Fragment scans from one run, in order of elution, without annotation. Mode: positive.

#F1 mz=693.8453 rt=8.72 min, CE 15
strong (>30%): 120.079 129.102 130.050 195.150 226.119 226.125 296.158 457.814 483.799 528.699 531.961 561.942 610.653 619.141 621.510 631.374 633.547 638.552 650.297 652.662 653.852 658.511 673.661 676.975 681.662 686.641 686.998 688.358

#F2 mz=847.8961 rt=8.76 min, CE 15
strong (>30%): 847.899
medium (5-30%): 129.102 185.093 213.082 226.118 391.197 409.215 508.395 726.352 747.697 768.358 768.565 783.577 783.870 785.407 807.408 808.131 833.713 839.405 841.886 846.039
weak (<5%): 136.079 652.288 681.778 728.308 775.340 803.679 829.120

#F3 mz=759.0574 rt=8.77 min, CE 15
strong (>30%): 185.095 284.160 759.062
medium (5-30%): 110.072 129.068 129.104 185.089 215.142 257.168 285.159 383.231 384.232 496.309 497.319 552.606 691.107 695.022 697.713 706.131 710.367 710.965 718.704 737.387 739.391 747.174 747.373 756.168 757.499

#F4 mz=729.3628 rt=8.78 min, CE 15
strong (>30%): 110.072 129.103 136.077 159.093 273.076 528.618 550.821 588.488 624.043 639.352 647.119 663.321 663.929 671.978 673.836 680.658 681.880 682.944 686.335 691.318 700.483 711.345 715.356 724.916 726.710 726.843 727.365 727.584

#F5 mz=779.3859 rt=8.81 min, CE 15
strong (>30%): 779.387
medium (5-30%): 490.300 619.329 619.343 620.344 647.333 665.339 665.353 690.372 762.357 763.361 772.871
weak (<5%): 324.148 377.217 423.220 491.298 536.298 664.363 666.355 674.383 691.388 722.529 723.554 752.195 762.377 764.364 772.918 775.403

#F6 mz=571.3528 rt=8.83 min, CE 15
strong (>30%): 571.349
medium (5-30%): 133.059 136.075 158.104 185.130 199.111 202.123 215.114 216.135 281.158 301.116 374.155 400.242 438.686 452.239 461.022 468.402 469.875 475.252 496.788 528.250 530.233 541.531 548.287 548.321 550.250 552.284 558.274

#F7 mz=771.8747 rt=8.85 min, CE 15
strong (>30%): 110.074 155.082 195.079 327.133 519.259 543.579 556.314 598.995 629.923 642.314 676.534 686.174 691.102 723.835 736.878 740.724 749.874 750.369 753.751 754.318 754.354 755.314 756.601 757.358 758.878 760.488 764.349 771.879

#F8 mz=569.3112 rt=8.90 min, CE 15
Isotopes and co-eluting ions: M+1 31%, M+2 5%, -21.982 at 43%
strong (>30%): 569.311
weak (<5%): 129.104

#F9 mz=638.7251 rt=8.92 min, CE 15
strong (>30%): 554.670 570.684 574.287
medium (5-30%): 110.070 112.088 119.049 120.080 129.101 129.105 136.073 339.178 411.212 515.856 556.029 573.887 574.219 574.875 583.563 584.307 587.366 598.572 605.303 609.968 610.806 618.902 621.088 622.955 636.554

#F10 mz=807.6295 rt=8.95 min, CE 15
strong (>30%): 129.104 760.149 807.625
medium (5-30%): 153.100 243.132 252.133 625.505 634.862 714.830 725.799 731.924 745.383 748.901 751.999 757.043 757.055 757.381 757.725 766.613 772.418 785.100 794.381 794.731 803.109 804.423 804.434 804.624 804.821

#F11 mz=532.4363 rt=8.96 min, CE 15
strong (>30%): 110.072 120.083 126.057 129.102 130.051 137.035 160.079 169.131 179.119 183.150 195.073 233.092 290.169 313.114 360.684 370.194 375.203 390.176 417.211 428.316 429.175 467.282 497.246 511.137 515.855 519.303 524.576 528.119

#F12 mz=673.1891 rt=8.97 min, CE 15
strong (>30%): 129.102 153.104 406.216 541.789 568.037 568.293 604.725 634.361 645.813 653.664 666.320
medium (5-30%): 129.065 138.057 201.106 227.065 469.564 488.588 495.263 507.770 533.619 535.804 593.300 611.293 635.303 654.358 657.837 658.650 668.340

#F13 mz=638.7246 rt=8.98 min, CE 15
strong (>30%): 116.069 156.083 183.148 185.050 188.113 192.112 195.114 195.119 224.102 240.134 256.128 347.889 448.225 450.251 465.733 507.723 551.914 554.682 559.285 568.519 570.475 571.285 574.091 590.330 596.238 626.126 632.769 637.037

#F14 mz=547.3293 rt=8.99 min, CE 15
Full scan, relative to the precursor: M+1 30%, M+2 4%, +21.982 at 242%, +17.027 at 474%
strong (>30%): 120.081 129.102 381.196 399.196 420.675 501.709 514.860
medium (5-30%): 147.115 157.072 169.134 175.119 201.106 209.131 251.075 294.176 302.109 320.088 343.154 344.064 350.674 391.238 407.273 455.442 505.884 507.234 516.322 521.954 536.270

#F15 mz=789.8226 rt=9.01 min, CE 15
strong (>30%): 110.069 129.101 136.081 184.107 402.197 529.573 651.558 651.881 696.363 710.072 710.868 726.299 726.647 743.919 756.648 770.409 773.167 776.780 777.879 779.489 781.047 785.503 786.185 786.418 786.440 786.626 787.013 789.832

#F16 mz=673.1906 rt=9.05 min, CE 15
strong (>30%): 126.055 129.103 136.077 155.080 171.081 195.116 224.144 229.151 329.172 405.185 466.252 467.215 483.314 532.046 548.242 568.052 568.283 604.279 606.786 616.821 618.603 633.830 637.835 638.690 658.297
medium (5-30%): 311.170 379.216 554.830

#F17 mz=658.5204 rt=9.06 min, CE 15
strong (>30%): 110.069 120.080 129.105 141.063 155.080 167.082 253.090 268.117 322.197 385.111 440.928 479.187 481.293 537.231 539.334 551.344 570.678 572.330 578.311 595.107 596.356 596.861 610.866 624.010 629.510 637.258 641.303 655.854

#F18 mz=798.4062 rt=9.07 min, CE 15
strong (>30%): 110.071 129.103 169.134 185.094 237.122 460.249 511.245 636.957 637.630 637.959 659.299 665.344 721.363 724.318 729.441 738.648 749.602 756.582 761.593 769.382 769.793 783.384 783.729 784.395 792.316 794.343 796.576 798.408

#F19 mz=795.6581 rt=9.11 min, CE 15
strong (>30%): 795.652
medium (5-30%): 129.067 141.104 560.274 637.506 641.327 670.591 714.596 716.332 718.956 733.362 755.964 760.358 763.313 765.080 781.058 781.396 784.903 786.400 787.610 788.354 789.131 791.404 791.907 792.090 792.824 793.162 793.910

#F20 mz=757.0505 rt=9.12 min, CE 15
strong (>30%): 757.048
medium (5-30%): 110.071 226.154 373.183 396.220 556.287 634.334 645.314 647.369 651.807 658.006 658.322 708.804 715.608 721.965 732.355 737.351 738.336 739.688 742.766 743.020 748.851 750.694 752.101 752.859 752.874 754.034 754.401

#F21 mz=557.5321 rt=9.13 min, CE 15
strong (>30%): 110.071 120.082 125.070 129.101 201.129 235.119 245.130 273.095 285.208 293.201 307.191 360.811 397.137 429.695 453.211 472.869 474.014 476.866 492.743 492.946 497.294 499.553 503.695 515.268 536.255 536.915 537.782 549.289

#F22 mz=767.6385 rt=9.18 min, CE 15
strong (>30%): 110.072 506.293 645.284 675.943 687.526 702.308 708.882 717.358 718.111 730.329 738.970 741.310 744.397 746.332 747.347 759.879 762.201
medium (5-30%): 402.212 649.968 653.562 691.820 703.545 706.748 717.854 723.388 746.306 751.374 758.388

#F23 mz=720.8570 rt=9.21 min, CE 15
strong (>30%): 129.104 136.076 181.095 227.101 234.131 640.077 681.661 689.827 697.327 705.544 720.849
medium (5-30%): 110.072 120.082 130.064 169.133 226.157 229.124 317.155 424.724 580.272 663.729 669.062 685.271 692.286 695.815 706.647 708.720 718.605

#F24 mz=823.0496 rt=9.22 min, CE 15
strong (>30%): 169.137 467.214 553.270 645.288 654.293 680.130 680.974 690.331 698.344 701.805 727.036 749.386 769.351 769.369 771.457 778.009 783.638 784.035 789.385 797.770 798.944 801.839 811.051 811.385 812.714 815.077 817.026 817.580

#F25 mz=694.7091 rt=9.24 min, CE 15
strong (>30%): 102.055 129.102 136.074 181.060 573.334 578.246 586.242 618.571 625.310 660.166 673.071 677.472 680.228 684.499 688.903 690.023 693.073 694.701 694.716
medium (5-30%): 120.080 145.903 313.109 418.743 509.590 535.933 566.259 669.283 684.017

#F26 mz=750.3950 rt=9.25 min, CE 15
strong (>30%): 110.073 129.103 155.083 169.099 195.112 201.110 230.117 312.362 515.778 570.235 605.327 647.180 684.813 690.903 693.584 707.783 720.379 725.019 735.050 737.338 738.676 739.007 740.576 741.808 742.911 743.351 745.499 745.799

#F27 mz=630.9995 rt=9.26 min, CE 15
strong (>30%): 110.072 120.082 129.065 129.101 136.076 223.106 226.117 360.691 373.185 457.956 485.276 514.937 519.568 543.726 556.889 557.250 560.208 561.956 566.226 568.998 574.784 586.358 606.350 617.823 621.249 623.318 628.315 631.007

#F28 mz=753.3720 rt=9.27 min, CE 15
strong (>30%): 753.361
medium (5-30%): 110.071 120.082 127.086 145.063 153.103 155.081 226.120 598.918 609.974 625.257 658.510 668.316 695.498 696.353 699.018 705.336 714.336 720.574 723.318 724.001 724.354 724.668 724.680 739.019 746.040 747.694 748.353

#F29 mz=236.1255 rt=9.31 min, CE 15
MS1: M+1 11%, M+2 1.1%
strong (>30%): 236.125
medium (5-30%): 132.904
weak (<5%): 119.072 120.972 120.976 122.991 132.916 133.907 134.896 142.908 145.064 149.908 153.090 154.898 154.932 167.913 179.017 179.947 182.912 191.123 195.917 207.092 208.264 211.201 215.019 217.158 218.158 219.097

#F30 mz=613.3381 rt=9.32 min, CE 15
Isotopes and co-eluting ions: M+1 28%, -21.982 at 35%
strong (>30%): 613.338
weak (<5%): 129.102

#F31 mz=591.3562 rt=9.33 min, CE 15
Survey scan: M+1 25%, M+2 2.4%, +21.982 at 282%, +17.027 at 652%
strong (>30%): 110.070 120.082 129.102 133.084 187.144 224.105 367.252 516.844 528.274 539.176 556.280
medium (5-30%): 129.106 133.089 162.105 166.085 212.138 231.048 235.111 237.133 312.139 351.039 367.154 477.210 483.182 531.792 565.221 575.744 587.290

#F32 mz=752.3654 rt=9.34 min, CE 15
strong (>30%): 129.104 155.081 599.258 675.339 724.329 741.186 752.356 752.377
medium (5-30%): 120.082 127.084 575.248 586.281 612.291 632.301 669.458 674.771 675.820 676.967 679.504 694.308 708.622 725.327 731.844 735.144 738.371 744.354 744.857 746.099

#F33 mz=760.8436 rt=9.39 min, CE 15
strong (>30%): 120.082 760.843
medium (5-30%): 110.072 212.103 541.300 548.800 557.268 565.269 565.282 565.778 582.305 630.825 656.340 688.370 692.288 711.718 715.997 719.255 724.771 729.846 731.639 733.976 745.553 751.637 752.323 752.836 752.883 758.116

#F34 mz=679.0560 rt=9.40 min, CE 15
strong (>30%): 110.072 120.081 129.102 181.060 618.041 679.058
medium (5-30%): 104.053 115.085 130.049 132.082 136.074 167.093 178.131 212.103 226.117 448.074 499.236 540.971 574.894 575.529 579.284 590.802 599.332 642.938 643.576 666.354 666.825 670.284

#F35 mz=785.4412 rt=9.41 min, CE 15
strong (>30%): 129.102 136.077 213.086 643.815 650.339 675.697 684.352 731.036 742.051 757.641 773.029 773.558 774.370 779.672 782.481 783.503 783.843 783.870 785.444
medium (5-30%): 199.108 439.104 533.315 674.227 743.584 750.210 754.237 774.838 781.379

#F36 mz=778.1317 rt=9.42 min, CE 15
strong (>30%): 110.071 115.088 120.079 522.767 527.205 531.274 629.317 638.294 680.095 688.948 710.365 716.412 741.364 744.714 746.833 746.863 762.365 765.760 768.092 771.399 773.004 774.404 774.748 775.269
medium (5-30%): 603.332 691.558 700.627 775.677

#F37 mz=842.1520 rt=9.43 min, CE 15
strong (>30%): 129.104 153.103 201.105 585.849 626.522 636.570 671.687 690.810 728.012 730.339 743.139 758.770 780.701 798.601 803.589 805.928 814.995 815.113 816.181 825.365 825.800 827.743 833.407 835.219 835.363 835.581 837.953 838.962

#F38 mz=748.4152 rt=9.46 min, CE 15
strong (>30%): 110.073 120.083 129.103 141.101 169.132 185.092 185.166 462.250 505.232 528.644 648.970 662.022 672.626 675.656 679.356 691.387 716.502 718.703 718.744 727.361 731.698 733.357 733.503 740.476 741.884 743.302 745.102 746.368

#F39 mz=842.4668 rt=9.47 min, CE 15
strong (>30%): 648.982 778.653 795.090 828.068 842.474
medium (5-30%): 129.101 627.360 700.305 736.376 760.923 761.898 768.242 818.668 820.401 823.294 828.609 831.552 832.412 832.451 833.610 834.398 834.983 838.123 838.184 838.925 840.582 840.719

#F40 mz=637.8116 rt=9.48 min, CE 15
strong (>30%): 110.072 116.070 120.081 129.102 136.077 141.103 147.094 152.082 155.082 211.077 216.134 256.149 414.708 422.223 454.216 490.240 513.801 544.010 557.078 571.240 576.719 587.360 598.773 602.230 603.514 605.310 617.340 625.295

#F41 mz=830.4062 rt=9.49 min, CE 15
strong (>30%): 823.930 823.947 824.440 826.473 830.409
medium (5-30%): 129.101 129.105 199.106 209.095 571.302 630.323 633.806 655.775 662.654 710.808 746.379 747.012 760.363 792.871 799.697 799.837 804.503 811.611 812.021 812.383 820.013 822.444 827.207

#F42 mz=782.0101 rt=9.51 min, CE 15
strong (>30%): 129.102 370.009 751.379 757.050 757.377 757.395 757.717 775.102 780.384
medium (5-30%): 110.071 201.104 213.085 229.099 399.207 498.274 563.785 685.368 692.598 692.614 692.861 710.302 713.699 725.368 752.700 755.753 758.041 763.011 766.656

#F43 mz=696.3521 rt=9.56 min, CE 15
strong (>30%): 110.071 120.082 126.055 129.105 136.075 157.098 167.118 183.148 195.079 484.230 606.285 619.164 623.302 627.702 627.909 631.306 631.505 631.700 631.712 631.910 632.501 640.304 643.010 669.863 678.333 684.995 692.560 696.349

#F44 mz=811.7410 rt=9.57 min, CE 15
strong (>30%): 110.072 115.087 116.071 120.081 129.102 136.077 167.080 590.313 663.579 742.873 748.911 762.403 762.920 767.382 776.985 781.767 786.583 797.576 798.391 799.092 800.401 800.688 801.792 803.004 803.377 804.170 807.345 811.743

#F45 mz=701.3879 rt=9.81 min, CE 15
strong (>30%): 701.389
weak (<5%): 110.072 129.103 130.050

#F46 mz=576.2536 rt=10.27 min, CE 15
strong (>30%): 576.254
weak (<5%): 110.073 114.092 116.010 120.079 129.101 136.077 136.085 141.105 155.079 169.098 185.095 185.100 199.069 214.209 235.109 241.136 257.138 270.139 350.154 403.239 432.906 536.223 553.304 558.241 558.311 559.249 566.984

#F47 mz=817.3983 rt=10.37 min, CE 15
strong (>30%): 110.071 120.081 136.076 148.004 201.125 231.047 266.148 500.218 518.214 617.727 652.308 684.846 716.173 740.658 742.327 761.406 772.792 778.392 787.124 787.234 790.548 794.055 794.777 797.346 798.872 799.313 804.243 814.409

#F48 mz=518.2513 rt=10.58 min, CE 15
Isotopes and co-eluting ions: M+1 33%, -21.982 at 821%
strong (>30%): 148.004 393.238 395.253 500.240 518.252
medium (5-30%): 359.234 375.228 392.254 393.259 394.237 394.245 394.266 396.263 484.247 501.244 501.254
weak (<5%): 133.100 143.088 159.117 169.098 203.140 337.243 354.249 376.229 378.263 395.270 485.253 502.258

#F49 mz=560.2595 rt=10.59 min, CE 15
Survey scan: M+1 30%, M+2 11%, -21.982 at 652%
strong (>30%): 560.251
weak (<5%): 185.101 191.066 328.235 366.051 456.272 500.226 518.236 541.239 542.229 542.243 542.253 544.256 553.228 558.247

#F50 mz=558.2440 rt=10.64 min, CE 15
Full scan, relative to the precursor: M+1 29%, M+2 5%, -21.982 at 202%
strong (>30%): 558.244
weak (<5%): 215.997 516.213 540.235 541.237 542.246

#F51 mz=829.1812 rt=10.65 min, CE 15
strong (>30%): 110.073 120.082 129.102 136.077 159.093 184.073 215.137 427.987 556.262 640.742 697.956 709.907 713.868 726.353 736.637 747.844 778.922 779.844 783.329 788.296 791.193 793.552 796.716 801.099 801.456 802.175 816.379 817.081

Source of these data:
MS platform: Waters SYNAPT G2-S
